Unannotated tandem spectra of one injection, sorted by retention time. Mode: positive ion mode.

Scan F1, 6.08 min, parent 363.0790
strong (>30%): 149.0239
medium (5-30%): 207.0717 207.0608 189.0559 150.0294
weak (<5%): 346.2838 322.1564 287.0702 282.1382 281.1801 265.0595 208.0687 206.1145 157.0493 151.0814 139.0474 131.0893 121.0297 115.0549 107.0910 99.0483 99.0087

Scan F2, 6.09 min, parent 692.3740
strong (>30%): 688.9116 687.3476 675.2374 672.9526 657.2469 649.3217 615.6479 598.1848 593.1808 584.2357 545.2873 483.1701 464.2045 455.2442 440.4368 349.1821 279.0620 249.1261 214.0837 206.1216 197.1271 180.0674

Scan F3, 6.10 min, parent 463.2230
strong (>30%): 463.2256 365.2807 363.2670 266.1938 266.1701 219.0630 100.1150
medium (5-30%): 445.2482 428.2271 406.3227 382.1990 365.2991 364.1504 363.0834 325.1566 272.8649 266.2437 265.2031 238.1910 207.0643 149.0235 121.0357

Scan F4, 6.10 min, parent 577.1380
strong (>30%): 412.2002 403.0997 363.1076 363.0676 265.1158 265.0997 229.0498 207.0617
medium (5-30%): 521.8581 514.4948 485.2135 466.1664 464.3253 461.1524 423.6973 314.1711 303.1638 216.1057 179.0283 178.1028 157.0490 143.1247

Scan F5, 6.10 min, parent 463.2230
strong (>30%): 446.2210 445.2397 365.2798 363.2632 363.0849 283.2857 283.1990 266.2544 266.1762 265.1948 233.0838 233.0746 230.0516 219.0634 217.0021 207.0617 100.1148
medium (5-30%): 293.1031 282.1594 281.1038 149.0229 123.0847

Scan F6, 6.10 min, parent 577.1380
strong (>30%): 363.1198 363.1076 363.0817 265.1192 229.0486 207.0789 207.0641
medium (5-30%): 560.2902 560.2312 550.1798 497.2374 464.6933 461.1621 437.6861 365.7045 361.1167 273.1140 239.1569 179.0382 179.0306 114.0942 112.1144

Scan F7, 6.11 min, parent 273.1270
strong (>30%): 232.1395 217.2095 202.0763 191.0877 191.0780 187.0186 184.1073 175.0120 169.0102 159.1047 145.0195
medium (5-30%): 256.2076 246.1961 227.0876 197.0950 175.0239 164.0800 156.9049 149.0234 146.0583 139.0477 117.0677

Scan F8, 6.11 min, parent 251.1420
strong (>30%): 149.0244 98.0962
medium (5-30%): 237.1469 236.1487 221.1276 208.1150 195.1023 194.0969 190.0835 165.0632 152.1123 149.0397 147.1246 141.1006 123.0968 121.0330 115.0641 110.9830 95.0448 83.0881 81.0716 56.0544

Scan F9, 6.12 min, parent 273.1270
strong (>30%): 255.0906 226.0784 218.0910 191.0806 154.0776 147.1206 102.0961 81.0741
medium (5-30%): 256.2108 256.1037 233.0139 228.0661 227.1004 218.1075 204.0748 202.0771 191.0878 153.0816 139.0754 131.0870 120.9662 118.9294

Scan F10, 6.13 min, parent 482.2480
strong (>30%): 447.2321 427.2856 409.2328 401.0818 400.0788 364.1206 297.1411 289.1601 288.1030 229.0555 229.0441 221.1324 215.1800 207.0623 193.0594 188.1001 177.1135 171.0155 161.1093 149.0278 133.0812 89.0641

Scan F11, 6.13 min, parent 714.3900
strong (>30%): 656.8177 567.0958 539.8839 526.1841 458.4089 347.1217

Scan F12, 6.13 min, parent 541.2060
strong (>30%): 541.2077 395.1669 390.6994 133.0869 132.0462 128.0771 99.0487
medium (5-30%): 501.2237 497.2527 484.1223 462.3911 446.2059 386.0936 385.1520 268.2319 263.1351 247.0980 207.0690 140.1024 128.0384 99.0431 89.0699

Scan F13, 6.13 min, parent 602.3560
strong (>30%): 602.3486 347.2041 231.1595 177.1096 133.0863 99.0475 89.0617
medium (5-30%): 585.3503 497.7358 474.9324 449.7314 435.2587 391.2294 368.1632 303.1981 275.1862 257.1165 232.1624 231.1707 207.0629 134.0938 131.0782

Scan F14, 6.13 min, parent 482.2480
strong (>30%): 417.1658 356.1359 353.2546 341.1673 262.1393 247.0794 246.1073 229.0503 221.1472 209.1094 188.1042 177.1113 166.0950 149.0271 144.0838 144.0722 133.0836 131.0731 126.0965 125.0611 122.0648 89.0594

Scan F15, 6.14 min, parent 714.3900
strong (>30%): 637.2938 615.2635 504.1491 481.2690 463.2984 352.2045
medium (5-30%): 697.2346 697.1621 670.1225 435.2010 331.1698 311.0950 295.1358 245.1535 149.0266 111.0981

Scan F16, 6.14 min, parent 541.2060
strong (>30%): 524.3839 520.2166 498.3164 497.2711 497.2406 491.8161 431.0343 413.1577 395.1588 381.1574 368.1480 271.1588 265.1094 197.0804 187.1329 171.0757 161.0897 155.1176 99.0421 89.0580 88.0444 73.0308

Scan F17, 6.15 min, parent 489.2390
strong (>30%): 472.2649 467.2476 444.2934 408.1893 398.8696 367.0960 339.1677 334.2624 305.1664 265.1242 248.2124 247.0902 244.2119 243.1258 232.1031 230.1685 207.0625 179.0768 173.0845 165.0948 105.0761 89.0689

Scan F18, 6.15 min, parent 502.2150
strong (>30%): 428.2340
medium (5-30%): 484.2708 459.2320 429.2456 428.7485 428.7233 428.2179 398.2891 383.1664 376.1708 376.0193 323.6517 311.0967 274.1495 207.0717
weak (<5%): 482.9419 287.1364 265.1070 229.0528 224.1584 194.1220 179.0454

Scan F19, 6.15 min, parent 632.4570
strong (>30%): 600.2512 568.8994 552.4010 549.1910 526.1213 516.2709 505.9270 501.2332 484.1266 482.2707 473.7378 404.2186 398.0361 395.1862 371.1922 367.0452 337.2258 312.1657 265.1039 190.1327 166.1325 91.0525

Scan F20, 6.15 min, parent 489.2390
strong (>30%): 472.2132 471.1854 461.7601 408.2480 392.1823 367.2086 362.2424 349.2274 323.1931 304.2259 298.1880 277.1016 265.1050 209.1010 207.0756 177.0947 171.1008 149.0318 149.0208 116.0381 100.0797 83.0891

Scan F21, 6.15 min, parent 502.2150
strong (>30%): 428.7443 428.7268 428.2297
medium (5-30%): 485.3053 485.2304 458.2726 431.2236 429.2434 427.0597 416.1535 399.0952 393.3138 323.0435 310.1607 265.1125 229.0477 224.1694 212.0965 203.0615 195.0606 149.0189 133.0914

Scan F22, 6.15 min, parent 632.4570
strong (>30%): 630.4043 623.9543 598.2463 597.3267 596.3289 571.2579 557.7290 496.2258 495.1632 477.6541 459.2141 453.1184 435.6573 409.2251 408.1026 354.2205 306.1393 295.1562 293.1732 265.1128 260.0471 253.1358

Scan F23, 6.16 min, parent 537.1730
strong (>30%): 265.1115 207.0692
medium (5-30%): 480.1668 479.1655 479.1409 433.1488 421.1450 421.1190 364.1495 363.1630 363.1460 363.1271 356.1467 323.1499 313.1237 291.0576 280.1389 273.0931 266.1164 236.1429 229.0472 157.0435

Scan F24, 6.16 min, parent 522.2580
strong (>30%): 500.7401 483.1879 463.1663 443.3937 442.3019 422.1763 404.2440 389.2593 314.1219 265.1065 251.0907 247.1272 223.1366 213.1375 207.0630 193.0473 182.1670 171.1294 170.0527 140.1113 100.1101 89.0641

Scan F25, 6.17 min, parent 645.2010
strong (>30%): 627.2401 612.7499 610.2854 602.3489 592.2220 561.3194 509.2445 479.8291 462.1292 450.1757 381.2041 368.1143 367.1169 344.2038 306.1337 265.1092 245.7383 213.1159 207.0599 205.1074 156.1411 131.0697

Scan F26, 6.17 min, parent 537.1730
strong (>30%): 265.1100
medium (5-30%): 479.1587 475.1996 434.1542 433.1561 433.1433 413.1902 389.1648 363.1526 363.1348 323.1564 305.1077 296.2126 287.0447 266.1182 255.0798 241.1549 215.0558 207.0752 207.0664 149.0301 100.1172

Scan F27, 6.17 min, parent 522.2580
strong (>30%): 505.1842 482.2682 482.2087 462.2104 448.1846 407.3217 403.1535 330.0758 327.0869 325.2640 297.0994 265.1068 251.0945 233.1077 224.0749 207.0685 165.0242 152.1276 145.0769 137.1031 113.0396
medium (5-30%): 232.0699

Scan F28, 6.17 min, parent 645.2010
strong (>30%): 627.4083 607.2599 604.7790 574.3784 548.2542 545.1822 518.9304 511.0963 498.9539 480.0769 456.1788 446.7276 432.0961 395.1104 367.1056 341.1580 276.1596 207.0679 189.0567 174.9591 167.0361 166.0882

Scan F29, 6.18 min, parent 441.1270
strong (>30%): 397.1360 293.1462 254.1446 231.0599
medium (5-30%): 424.2511 424.2184 423.1840 406.2501 399.2072 398.2134 370.2229 328.1317 319.0902 286.9501 279.1771 257.0529 249.1095 193.0501 158.0866 149.0303 135.0865 112.1072

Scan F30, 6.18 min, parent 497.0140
strong (>30%): 479.2412 479.2236 457.1903 363.1346 297.2636 297.2525 275.0804 253.1025 237.1264 184.1778 133.0880 114.0951
medium (5-30%): 324.1621 310.1398 267.1133 265.1109 247.0994 207.0702 184.1318 166.0898 144.0871 89.0586

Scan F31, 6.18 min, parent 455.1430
strong (>30%): 335.1137 265.1074 215.0915 215.0538 207.0677 149.0269
medium (5-30%): 398.1483 397.2207 355.1648 336.1200 335.1635 335.0958 273.2116 250.1252 249.1095 247.0965 216.0603 205.0546 189.0642 157.0573 99.0833 85.0992

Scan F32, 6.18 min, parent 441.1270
strong (>30%): 397.2597 397.1274 385.1809 381.2612 348.1144 321.0844 312.9938 269.0394 265.1133 259.1285 258.1407 235.8671 233.0430 232.1214 219.0761 207.0671 199.1486 180.0993 159.0170 128.1133 122.0365 112.1084

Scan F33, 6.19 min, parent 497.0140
strong (>30%): 482.2787 397.2667 324.1642 323.1470 267.1281 267.1207 265.1076 253.1230 253.1075 212.2173 210.1192 207.0690 184.1769 184.1655 166.0893 144.0762 112.1111 89.0602
medium (5-30%): 306.1188 297.2920 284.1887 239.0624

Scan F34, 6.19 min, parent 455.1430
strong (>30%): 335.1076 265.1067 215.0898 207.0659 149.0277
medium (5-30%): 437.3177 409.2372 397.1235 341.0304 336.1115 335.0838 285.0873 281.1173 251.0524 249.1205 249.1071 215.1073 215.0603 207.0737 157.0478 149.0211 129.0549

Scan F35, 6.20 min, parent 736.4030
strong (>30%): 736.4127
weak (<5%): 718.3533 662.2629 656.0651 651.3475 647.2034 629.1999 628.1951 609.1861 597.2446 583.1292 521.1875 516.3450 501.5812 487.1976 474.1684 458.2040 444.1959 424.3300 353.1686 280.2298 89.0637

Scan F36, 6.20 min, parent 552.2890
strong (>30%): 539.3123 535.3361 535.2643 534.2547 516.3499 514.7453 510.2709 489.3571 472.1412 421.8054 421.2222 410.1785 407.2192 364.1247 353.1260 291.1011 289.1165 207.0648 133.0876 109.0895 102.0718
medium (5-30%): 296.1128

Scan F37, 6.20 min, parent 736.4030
strong (>30%): 728.4343 719.3441 718.2534 714.8372 691.1420 664.9763 662.2525 656.5104 655.9503 605.2696 604.7056 583.7446 534.7453 518.1859 501.5647 470.1764 384.1144 380.2003 352.2664 325.2389 321.1408 313.0484

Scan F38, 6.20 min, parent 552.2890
strong (>30%): 511.2352 499.0474 469.2138 454.1150 433.1209 411.2909 385.1850 265.1059 229.0445 189.0647 138.0416 87.0504

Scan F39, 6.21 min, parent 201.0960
strong (>30%): 168.0918 159.1173 145.0646 141.0692 129.0734 105.0339 92.0637 91.0542 79.0585 77.0371
medium (5-30%): 167.0879 159.0482 131.0167 128.0669 115.0558 112.9916 105.0708 105.0453 103.0526 103.0469 95.0892 56.9657

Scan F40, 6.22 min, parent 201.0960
strong (>30%): 167.0856 141.0716 131.0840 129.0691 105.0358 91.0604 91.0533 77.0450 77.0380
medium (5-30%): 201.1000 186.1395 170.0988 168.0955 143.0876 142.0736 123.0808 117.0747 115.0543 103.0629 103.0535 95.0846 65.0433

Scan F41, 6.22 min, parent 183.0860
strong (>30%): 168.0953 167.0871 155.0893 153.0712 152.0643 142.0782 141.0728
medium (5-30%): 167.0977 167.0797 165.0699 156.0965 155.0780 154.0801 142.0870 129.0750 128.0634 127.0578 115.0588 115.0530 100.9570 100.9385 97.9697

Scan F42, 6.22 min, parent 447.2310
strong (>30%): 389.2523 371.2384 285.0699 265.1148 255.1365 207.0666 160.0648 149.0305
medium (5-30%): 407.2241 406.0977 389.2826 365.1781 331.1380 321.1733 304.1951 261.1841 219.0709 166.1257 165.0152 163.0711 149.0184 143.0889

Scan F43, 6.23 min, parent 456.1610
strong (>30%): 215.0929 149.0243
medium (5-30%): 265.1070 207.0659 157.0596 157.0517 129.0570 87.0478
weak (<5%): 412.2414 384.3832 320.1208 314.2195 295.1153 266.1106 248.1046 216.1020 215.0578 208.0710 150.0343 141.0234 139.0539 111.0448

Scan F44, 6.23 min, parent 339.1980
strong (>30%): 158.0545 140.0350
medium (5-30%): 304.1937 279.1225 271.0536 264.2292 257.1793 241.1286 240.1264 233.0975 222.1508 222.1129 221.0673 213.1722 206.0479 159.0547 159.0454 141.0347 138.1319 133.1067 112.1137 100.0423

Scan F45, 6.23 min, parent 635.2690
strong (>30%): 329.1374
medium (5-30%): 597.2768 596.7103 535.2908 479.1752 406.1502 397.2125 289.7454 229.0404 166.0940 148.0582 133.0799
weak (<5%): 618.2448 600.4081 593.1716 474.7330 467.1141 457.6657 332.6932 326.1609 303.1736 179.1289

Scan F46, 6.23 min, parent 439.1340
strong (>30%): 393.1199 357.1519 293.2232 293.2057 291.0827 251.0965 251.0876 215.1374 215.0954 207.0754 207.0651 193.0545 192.1044 149.0311 149.0230 117.0726
medium (5-30%): 282.0772 281.2035 215.0872 157.0549 157.0479 79.0565

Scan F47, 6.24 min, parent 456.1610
strong (>30%): 215.0926
medium (5-30%): 266.1086 265.1104 216.0938 207.0751 207.0631 157.0500 149.0249
weak (<5%): 456.1635 356.2072 328.1990 259.1419 247.1075 237.1269 216.0512 208.0782 189.0536 157.0564 150.0257 147.1143 129.0547 87.0108

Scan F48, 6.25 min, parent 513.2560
strong (>30%): 495.2863 473.2216 470.2172 468.1790 448.1806 361.2509 352.1126 293.0289 277.0725 257.0902 237.1322 169.1298 167.1252 133.0896 105.0505
medium (5-30%): 353.1129 299.0624 292.1083 249.2218 249.0815 243.1367 125.0532

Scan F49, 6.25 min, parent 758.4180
strong (>30%): 758.4285
weak (<5%): 749.3665 741.3198 713.2336 705.3393 701.4221 695.2559 659.2763 617.1552 616.1870 574.3190 525.2443 521.6009 497.2021 477.2225 455.3079 418.2268 411.7040 401.1650 384.9142 147.1386 110.0565

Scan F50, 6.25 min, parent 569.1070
strong (>30%): 229.0479
medium (5-30%): 207.0644
weak (<5%): 552.4116 533.3318 495.2408 422.1103 421.1053 404.2683 397.2855 368.2040 363.0729 345.0645 332.1271 320.1353 302.2387 284.2203 273.1585 230.0504 208.0654 207.0777 171.0155 149.0213

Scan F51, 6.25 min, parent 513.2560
strong (>30%): 495.2706 454.2186 445.0985 415.2103 410.1285 354.0565 344.0985 340.1544 340.1333 326.7144 315.2950 265.1167 265.1059 249.0510 237.2127 214.0182 207.0820 207.0689 170.0350 149.0263 133.0877 108.0890

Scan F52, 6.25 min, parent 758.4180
strong (>30%): 758.4127
medium (5-30%): 630.5238 490.2719 474.1988 405.1971 350.1914 207.0740
weak (<5%): 741.3630 727.8696 699.4429 697.2346 647.1089 643.6099 606.0393 549.1404 541.5704 477.1341 470.0476 433.1472 359.1435 344.1118 167.0379

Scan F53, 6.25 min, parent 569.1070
strong (>30%): 229.0487
medium (5-30%): 363.0739 292.1869 230.0546 207.0648 149.0225
weak (<5%): 547.3160 403.0962 368.1968 362.1713 339.1882 327.2027 317.1859 317.0648 309.1389 266.2131 253.1597 247.0995 207.0780 149.0300 133.0828 100.1114

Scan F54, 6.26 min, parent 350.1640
strong (>30%): 310.1378 309.1196 211.0944
medium (5-30%): 309.1393 268.1983 252.1278 237.1271 233.1128 222.1398 220.0912 215.1500 212.0970 210.0168 209.1389 202.1744 180.1023 168.1545 159.0108 149.0287 132.0488 122.0664 112.1164

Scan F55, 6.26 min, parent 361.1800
strong (>30%): 222.1166 222.1081
medium (5-30%): 315.2136 300.2340 281.1155 262.1234 262.1035 260.2177 244.0565 238.1770 235.1051 233.1003 223.1145 217.9401 201.0816 180.1007 166.1301 136.0523 134.1012 95.0879 89.0626 57.0706

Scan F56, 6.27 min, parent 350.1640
strong (>30%): 309.1329 309.1199 211.0934
medium (5-30%): 321.1725 310.1306 309.1713 290.1530 262.1443 251.1277 250.1753 249.1466 222.1194 207.1536 205.0990 180.0985 161.0390 133.1072 112.1080 109.1069 108.0551 106.0779 103.0558

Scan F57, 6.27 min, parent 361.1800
strong (>30%): 222.1083
medium (5-30%): 343.1735 321.1672 318.1842 315.2014 301.1503 286.1085 280.1746 280.1588 279.0738 265.2479 262.2029 262.1054 235.0400 234.0412 220.0838 203.1497 192.1012 180.0996 170.1068 149.0286 109.1063

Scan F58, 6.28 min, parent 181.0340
strong (>30%): 153.0690 152.0707 152.0619
medium (5-30%): 166.0777 165.0754 154.0763 151.0594 98.9603 95.0942
weak (<5%): 179.0797 151.0473 150.0523 140.0616 138.0563 131.0181 127.0539 126.0494 123.0514 122.0359 114.0922 98.9670 77.0377

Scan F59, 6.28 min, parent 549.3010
strong (>30%): 518.9385 516.7877 513.2130 470.3246 427.0356 406.2683 369.3492 343.1451 329.2210 318.1410 309.0910 281.1157 273.1797 266.0643 247.0731 219.0383 207.0673 171.0597 149.0327 149.0253 140.0777 127.0754

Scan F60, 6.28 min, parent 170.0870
strong (>30%): 128.0733 128.0628
medium (5-30%): 168.0834 155.0705 152.0623 143.0695 143.0532 142.0761 141.0784 141.0662 127.0555 115.0526 102.0501 94.0456 91.0575 89.0404 88.9844 87.9698 82.0607 80.0109 71.9362 56.0094

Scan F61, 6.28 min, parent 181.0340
strong (>30%): 153.0673 152.0620
medium (5-30%): 166.0796 166.0704 165.0770 165.0668 164.0576 159.0217 152.0710 151.0577 151.0514 141.0729 103.0552 98.9616 95.9790 81.0719 77.0481 77.0373 72.0449 57.9367
weak (<5%): 164.0356 142.0857

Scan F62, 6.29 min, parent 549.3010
strong (>30%): 531.2977 505.2918 450.2458 427.0413 392.1629 330.9785 317.1167 295.1158 292.1974 292.1831 281.1188 270.1364 265.1037 254.1803 237.1805 233.1491 229.0465 217.1126 208.1429 207.0701 175.0905 149.0261

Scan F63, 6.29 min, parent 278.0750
strong (>30%): 201.0477
medium (5-30%): 159.0142
weak (<5%): 249.0670 233.1399 193.1086 173.0509 171.0351 161.0266 160.0233 140.0482 107.0874 105.0738 104.0611 103.0555 91.0521 80.0084 79.0551 77.0416

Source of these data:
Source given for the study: cover crops
Preparation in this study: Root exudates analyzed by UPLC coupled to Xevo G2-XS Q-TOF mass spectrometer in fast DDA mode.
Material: root exudate
Project: CoverCrop RootExudates LCMS/MS DDA
Repository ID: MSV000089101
